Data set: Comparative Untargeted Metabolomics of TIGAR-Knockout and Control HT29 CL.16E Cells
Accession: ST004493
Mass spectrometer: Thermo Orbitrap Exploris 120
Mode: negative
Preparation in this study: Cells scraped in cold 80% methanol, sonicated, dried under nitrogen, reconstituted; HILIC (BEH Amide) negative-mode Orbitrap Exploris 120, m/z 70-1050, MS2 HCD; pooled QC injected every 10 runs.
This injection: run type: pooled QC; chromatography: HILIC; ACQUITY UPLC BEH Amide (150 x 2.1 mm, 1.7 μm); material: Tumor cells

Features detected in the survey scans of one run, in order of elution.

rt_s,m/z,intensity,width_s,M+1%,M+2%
221,307.9746,5.7e5,3,-,-
221,259.0396,5.6e5,3,-,-
221,215.0143,5.3e5,2,-,-
221,325.1846,5.3e5,10,-,-
221,277.0960,5.1e5,2,-,-
221,298.0491,4.8e5,2,-,-
221,348.1327,4.7e5,3,-,-
221,375.1436,4.5e5,3,-,-
221,328.9008,4.3e5,2,-,-
221,342.0247,4.3e5,2,-,-
221,304.0248,4.2e5,2,-,-
221,208.9349,4.2e5,3,-,-
221,274.0505,4.0e5,3,-,-
221,371.9974,3.8e5,3,-,-
221,165.0406,3.8e5,5,-,-
221,327.0674,3.0e5,4,-,-
221,347.0549,2.9e5,3,-,-
221,267.0543,2.9e5,5,-,-
221,363.1115,2.8e5,2,-,-
221,250.9821,2.2e5,2,-,-
221,303.0674,2.2e5,2,-,-
221,319.0156,1.9e5,5,-,-
221,311.1687,1.9e5,12,-,-
221,377.1410,1.8e5,2,-,-
221,359.0467,1.8e5,7,-,-
221,158.0459,1.6e5,3,-,-
221,223.0354,1.5e5,8,-,-
221,359.0744,1.5e5,2,-,-
221,253.0555,1.4e5,2,-,-
221,173.0456,1.4e5,6,-,-
221,154.0622,1.4e5,6,-,-
221,166.0622,6.1e5,9,-,-
221,346.1167,6.0e5,2,-,-
221,339.1995,5.8e5,14,37,-
221,309.1013,5.8e5,4,-,-
221,157.0507,4.6e5,25,-,-
221,326.9037,4.6e5,2,-,-
221,278.0451,3.8e5,2,-,-
221,397.0724,3.8e5,2,-,-
221,226.0277,3.4e5,4,-,-
221,314.0833,3.3e5,2,-,-
221,270.0540,3.2e5,2,-,-
221,358.1090,3.2e5,3,-,-
221,309.9707,3.1e5,2,-,-
221,188.0567,3.1e5,3,-,-
221,169.0254,3.0e5,3,-,-
221,301.0516,3.0e5,2,-,-
221,357.0773,3.0e5,2,-,-
221,168.0666,2.9e5,2,-,-
221,307.0862,2.6e5,4,-,-
221,358.0695,2.6e5,3,-,-
221,160.0075,2.5e5,4,-,-
221,348.1140,2.4e5,2,-,-
221,255.0737,2.4e5,4,-,-
221,199.0172,2.3e5,4,-,-
221,277.0142,2.1e5,6,-,-
221,230.0243,2.0e5,5,-,-
221,311.1251,2.0e5,2,-,-
221,272.0703,1.9e5,2,-,-
221,196.0016,1.9e5,3,-,-
221,173.0934,1.9e5,2,-,-
221,152.0275,1.9e5,4,-,-
221,230.0671,1.9e5,3,-,-
221,160.0376,1.8e5,3,-,-
221,196.0173,1.7e5,6,-,-
221,163.0530,1.7e5,4,-,-
221,153.0307,1.7e5,3,-,-
221,253.9994,1.7e5,2,-,-
221,318.0760,1.6e5,1,-,-
221,156.0668,1.6e5,5,-,-
221,201.0713,1.5e5,6,-,-
221,176.0566,5.0e5,2,-,-
221,200.0140,3.7e5,6,-,-
221,171.0413,3.6e5,7,-,-
221,255.0875,3.3e5,6,-,-
221,295.0857,2.7e5,4,-,-
221,356.0931,2.6e5,3,-,-
221,244.1303,2.4e5,2,-,-
221,262.0505,2.3e5,5,-,-
221,155.0118,2.2e5,4,-,-
221,344.0748,2.0e5,3,-,-
221,210.9319,1.6e5,3,-,-
221,232.0401,1.6e5,3,-,-
221,285.1094,1.5e5,3,-,-
221,230.0790,1.5e5,2,-,-
221,257.0239,1.3e5,3,-,-
222,283.2643,5.7e5,52,-,-
222,270.0734,4.3e5,6,-,-
222,206.0495,2.4e5,2,-,-
222,379.1062,1.5e5,5,-,-
222,222.0523,1.5e5,5,-,-
222,169.9627,1.2e5,14,-,-
222,384.9908,3.7e5,2,-,-
222,270.1097,3.6e5,2,-,-
222,252.0627,3.4e5,3,-,-
222,316.9812,2.6e5,2,-,-
222,275.0622,2.3e5,5,-,-
222,232.9248,2.2e5,5,-,-
222,368.1014,2.2e5,2,-,-
222,241.2175,1.4e5,28,-,-
222,282.2524,1.4e5,21,-,-
222,239.0036,6.1e5,2,-,-
222,295.0339,6.0e5,2,-,-
222,376.0259,6.0e5,2,-,-
222,185.9941,5.2e5,2,-,-
222,382.9948,4.7e5,2,-,-
222,365.0309,3.5e5,2,-,-
222,159.0413,2.8e5,2,-,-
222,257.0782,2.8e5,1,-,-
222,208.0286,2.4e5,4,-,-
222,165.9912,2.3e5,2,-,-
222,378.0228,2.0e5,2,-,-
222,302.0007,1.8e5,2,-,-
222,180.0067,1.7e5,2,-,-
223,150.0174,4.8e5,2,-,-
223,203.0677,4.5e5,2,-,-
223,320.0669,3.7e5,2,-,-
223,322.1412,3.3e5,10,-,-
223,180.9959,2.6e5,2,-,-
223,296.1252,2.1e5,4,-,-
223,207.0448,2.1e5,2,-,-
223,247.0937,2.1e5,2,-,-
223,201.1132,1.7e5,2,-,-
223,278.0563,1.4e5,2,-,-
223,160.9115,1.1e5,15,-,-
223,353.1993,9.1e4,1,-,-
223,283.0509,2.9e5,1,-,-
223,175.0250,2.3e5,2,-,-
223,365.1135,2.1e5,2,-,-
223,284.2679,1.6e5,2,-,-
223,242.0784,6.0e5,6,-,-
223,389.0759,2.6e5,2,-,-
223,198.2191,2.1e5,3,-,-
224,226.0837,5.6e5,2,-,-
224,287.0455,2.3e5,2,-,-
224,197.9663,1.6e5,5,-,-
224,197.8476,1.6e5,3,-,-
224,286.1047,1.2e5,5,-,-
224,213.0775,1.2e5,19,-,-
224,239.0290,1.1e5,4,-,-
224,162.9536,1.0e5,5,-,-
224,166.0434,1.0e5,2,-,-
224,252.0184,5.2e5,2,-,-
224,253.9992,1.5e5,3,-,-
224,357.0773,1.5e5,4,-,-
224,284.0446,1.5e5,2,-,-
224,323.0810,1.1e5,6,-,-
224,311.0413,1.1e5,5,-,-
224,195.0177,7.8e4,3,-,-
225,244.0940,4.4e5,2,-,-
225,155.0286,3.3e5,7,-,-
225,352.0566,3.2e5,3,-,-
225,333.0506,2.5e5,3,-,-
225,339.1666,2.2e5,26,-,-
225,310.0142,1.3e5,3,-,-
225,230.1147,1.1e5,3,-,-
225,326.0221,6.0e5,3,-,-
225,279.0295,2.9e5,3,-,-
225,347.0194,2.5e5,2,-,-
225,198.2223,1.4e5,1,-,-
225,271.9649,1.4e5,3,-,-
225,238.0495,1.1e5,3,-,-
225,152.5165,6.5e5,2,-,-
225,153.0670,5.4e5,4,-,-
225,172.0251,2.4e5,4,-,-
225,343.9953,2.1e5,2,-,-
225,152.5347,1.6e5,3,-,-
225,226.0485,1.5e5,3,-,-
225,261.0421,9.6e4,2,-,-
226,221.0669,3.7e5,2,-,-
226,246.0495,3.4e5,3,-,-
226,162.0674,2.5e5,4,-,-
226,206.0572,2.0e5,3,-,-
226,337.3117,1.8e5,28,-,-
226,388.9858,1.7e5,3,-,-
226,247.0335,1.6e5,3,-,-
226,389.9703,1.1e5,2,-,-
226,257.0238,9.0e4,5,-,-
226,254.0426,8.9e4,4,-,-
226,159.0776,7.9e4,2,-,-
226,181.0620,4.1e5,3,-,-
226,168.9930,3.6e5,2,-,-
226,271.0765,2.0e5,24,-,-
226,348.0034,1.4e5,2,-,-
226,260.0347,1.0e5,6,-,-
226,228.0632,8.2e4,5,-,-
226,387.0414,8.0e4,6,-,-
226,243.0624,6.3e5,4,-,-
226,258.1097,5.2e5,2,-,-
226,250.0393,2.6e5,2,-,-
226,318.1306,2.3e5,2,-,-
226,238.0030,2.0e5,3,-,-
226,286.0699,1.5e5,1,-,-
226,312.1569,1.3e5,18,-,-
226,161.0218,9.4e4,4,-,-
226,189.0880,7.5e4,2,-,-
226,169.0327,7.4e4,14,-,-
227,173.0569,5.2e5,2,-,-
227,256.0593,3.3e5,2,-,-
227,219.0987,1.6e5,2,-,-
227,182.9535,1.3e5,18,-,-
227,348.0867,1.3e5,2,-,-
227,227.0926,9.3e4,3,-,-
227,186.0408,8.1e4,6,-,-
227,197.8439,7.4e4,4,-,-
227,187.0725,5.3e5,2,-,-
227,252.0628,3.5e5,3,-,-
227,249.0186,2.5e5,2,-,-
227,329.0560,2.1e5,3,-,-
227,330.0142,1.8e5,16,-,-
227,227.2017,1.6e5,32,-,-
227,201.0400,1.4e5,3,-,-
227,230.0783,1.1e5,7,-,-
227,333.0919,9.5e4,4,-,-
227,153.0307,9.4e4,2,-,-
227,293.1779,7.6e4,13,-,-
227,263.0208,7.1e4,9,-,-
227,266.0452,1.6e5,2,-,-
227,246.0621,1.2e5,15,-,-
227,241.9990,1.2e5,2,-,-
227,344.0397,7.5e4,3,-,-
228,206.0671,1.6e5,2,-,-
228,330.0663,1.6e5,11,-,-
228,380.0549,7.6e4,2,-,-
228,378.0574,2.2e5,2,-,-
228,250.0722,1.8e5,3,-,-
228,319.0608,1.0e5,8,-,-
228,283.0687,9.2e4,2,-,-
228,155.0118,8.0e4,6,-,-
228,167.0133,7.7e4,9,-,-
228,158.0459,2.5e5,3,-,-
228,223.0399,2.5e5,2,-,-
228,161.0455,2.4e5,3,-,-
228,178.8434,1.5e5,6,-,-
228,336.3273,1.3e5,7,-,-
228,356.0222,1.2e5,6,-,-
228,224.0234,1.2e5,3,-,-
228,274.1045,1.1e5,2,-,-
228,151.0263,1.0e5,3,-,-
228,233.0239,9.7e4,6,-,-
228,261.0621,9.0e4,2,-,-
228,268.0593,8.9e4,2,-,-
228,287.0885,6.8e4,3,-,-
229,183.0663,3.4e5,3,-,-
229,160.0616,2.3e5,2,-,-
229,202.1085,1.8e5,2,-,-
229,333.0393,1.7e5,13,-,-
229,271.0380,1.6e5,3,-,-
229,150.9803,1.5e5,2,-,-
229,189.0770,1.1e5,8,-,-
229,343.1030,9.0e4,1,-,-
229,373.9948,8.7e4,5,-,-
229,179.0351,7.9e4,2,-,-
229,239.9619,4.6e5,2,-,-
229,224.0928,2.3e5,26,-,-
229,154.0181,1.1e5,2,-,-
229,301.0518,9.7e4,6,-,-
229,331.2675,9.6e4,10,-,-
229,234.0983,8.3e4,2,-,-
229,255.9359,7.3e4,1,-,-
229,298.0701,4.7e5,5,14,-
229,200.0395,2.0e5,4,-,-
229,330.0198,1.7e5,3,-,-
229,325.0889,7.9e4,4,-,-
229,358.1091,7.9e4,7,-,-
230,215.1038,3.1e5,6,-,-
230,262.0931,1.9e5,4,-,-
230,242.0435,4.0e5,3,-,-
230,190.0370,2.7e5,5,-,-
230,153.0085,6.4e5,3,-,-
230,243.0276,4.7e5,8,9,-
230,185.0204,9.7e4,3,-,-
231,329.0063,4.4e5,5,16,-
231,203.9973,2.3e5,4,-,-
231,198.9920,2.1e5,2,-,-
231,232.9246,1.8e5,15,-,-
231,354.0398,1.5e5,6,-,-
231,344.9794,1.3e5,3,-,-
231,244.0941,1.2e5,2,-,-
231,386.9644,1.1e5,2,-,-
231,330.0743,9.1e4,10,-,-
231,344.0750,8.8e4,12,-,-
231,343.0612,7.6e4,4,-,-
231,154.0623,7.1e4,13,-,-
231,202.0293,6.9e4,5,-,-
231,344.1458,9.7e4,6,-,-
231,384.1771,7.9e4,8,-,-
231,245.0239,2.7e5,2,-,-
231,258.5476,2.3e5,3,28,-
231,155.0463,1.8e5,4,-,-
231,215.0327,1.5e5,2,-,-
231,262.0263,7.3e4,4,-,-
232,370.1616,3.2e5,2,-,-
232,193.9861,2.7e5,3,-,-
232,198.0448,1.4e5,4,-,-
232,271.0726,1.3e5,3,-,-
232,243.1068,7.3e4,15,-,-
232,223.9872,8.4e4,5,-,-
233,329.0927,5.2e5,3,14,-
233,200.9862,1.3e5,3,-,-
233,221.0308,1.0e5,11,-,-
233,209.0125,9.4e4,3,-,-
233,287.1254,9.1e4,2,-,-
233,182.0572,8.5e4,3,-,-
233,259.5406,6.9e4,3,-,-
233,273.0617,2.5e5,5,-,-
233,209.0933,7.0e4,8,-,-
233,233.0779,2.1e5,2,-,-
233,184.0728,9.9e4,3,-,-
233,176.0567,7.3e4,3,-,-
234,160.0377,1.7e5,1,-,-
234,266.0549,1.0e5,9,-,-
234,350.0478,7.2e4,3,-,-
234,158.0095,5.3e5,6,7,-
234,316.0609,2.4e5,2,-,-
234,305.0877,7.6e4,4,-,-
234,248.1140,6.9e4,2,-,-
234,196.0616,2.0e5,10,-,-
234,182.9730,1.1e5,25,-,-
234,161.0095,7.8e4,2,-,-
235,327.0269,4.3e5,9,-,-
235,207.0512,1.2e5,8,-,-
235,202.0470,7.6e4,6,-,-
235,162.0410,1.5e5,3,-,-
235,249.0185,1.0e5,7,-,-
235,189.0406,8.8e4,7,-,-
235,319.0973,1.5e5,2,-,-
236,196.9944,3.3e5,15,-,-
236,305.0748,2.0e5,15,-,-
236,282.1100,1.9e5,4,-,-
236,365.0108,1.4e5,12,-,-
236,250.9820,1.1e5,8,-,-
236,210.9319,7.4e4,2,-,-
236,374.0269,7.1e4,10,-,-
236,152.9959,3.8e5,2,-,-
236,345.0591,3.7e5,6,14,-
236,308.0540,1.8e5,11,-,-
236,208.9347,1.8e5,6,-,-
236,196.0016,1.2e5,5,-,-
236,302.0651,1.2e5,5,-,-
236,250.0025,9.1e4,4,-,-
236,384.9848,8.2e4,5,-,-
236,300.0400,7.8e4,5,-,-
236,383.0219,7.3e4,10,-,-
236,356.0929,7.3e4,2,-,-
236,192.9786,7.1e4,6,-,-
236,279.2328,8.7e4,19,-,-
237,245.0432,6.3e5,2,-,-
237,236.0234,8.1e4,3,-,-
237,260.0427,1.6e5,8,-,-
237,349.0085,1.0e5,8,-,-
237,195.9058,8.8e4,10,-,-
237,280.2649,8.8e4,40,-,-
237,185.0931,8.5e4,4,-,-
237,345.0865,8.0e4,3,-,-
238,154.9475,5.6e5,14,-,-
238,172.9580,4.6e5,15,-,-
238,230.0129,2.6e5,3,-,-
238,191.0561,2.0e5,9,-,-
238,214.0293,2.0e5,3,-,-
238,293.1141,1.2e5,3,-,-
238,159.0415,1.0e5,6,-,-
238,159.0095,9.4e4,11,-,-
238,179.0351,8.4e4,2,-,-
238,199.1705,7.2e4,10,-,-
238,383.1933,1.6e5,16,-,-
239,332.0924,4.3e5,3,15,-
239,289.0613,3.1e5,3,-,-
239,246.0493,1.3e5,2,-,-
239,203.0563,7.3e4,5,-,-
239,218.1034,5.8e5,2,-,-
239,241.0562,2.0e5,3,-,-
239,295.1298,1.6e5,21,-,-
239,305.0811,1.1e5,14,-,-
239,350.0188,8.7e4,5,-,-
239,267.0736,6.1e5,2,12,-
239,217.0290,2.1e5,6,-,-
239,249.0496,2.1e5,5,-,-
239,157.0619,1.7e5,6,-,-
239,347.0552,1.6e5,8,-,-
239,229.0720,8.8e4,7,-,-
240,288.0384,4.0e5,13,-,-
240,242.0434,1.3e5,3,-,-
240,343.0002,1.0e5,8,-,-
240,191.0674,8.8e4,4,-,-
240,346.9935,7.8e4,2,-,-
240,155.0827,3.9e5,12,11,-
240,331.0223,2.4e5,3,-,-
240,154.0164,2.1e5,4,-,-
240,173.0091,1.6e5,2,-,-
240,330.1306,1.2e5,6,-,-
240,256.1554,5.3e5,3,14,-
240,260.0484,3.1e5,3,34,-
240,243.0448,1.5e5,12,-,-
240,279.0987,1.0e5,2,-,-
240,216.0513,1.0e5,5,-,-
240,205.0831,9.2e4,2,-,-
240,271.0322,8.3e4,10,-,-
240,326.1878,7.7e4,15,-,-
240,181.0175,7.0e4,3,-,-
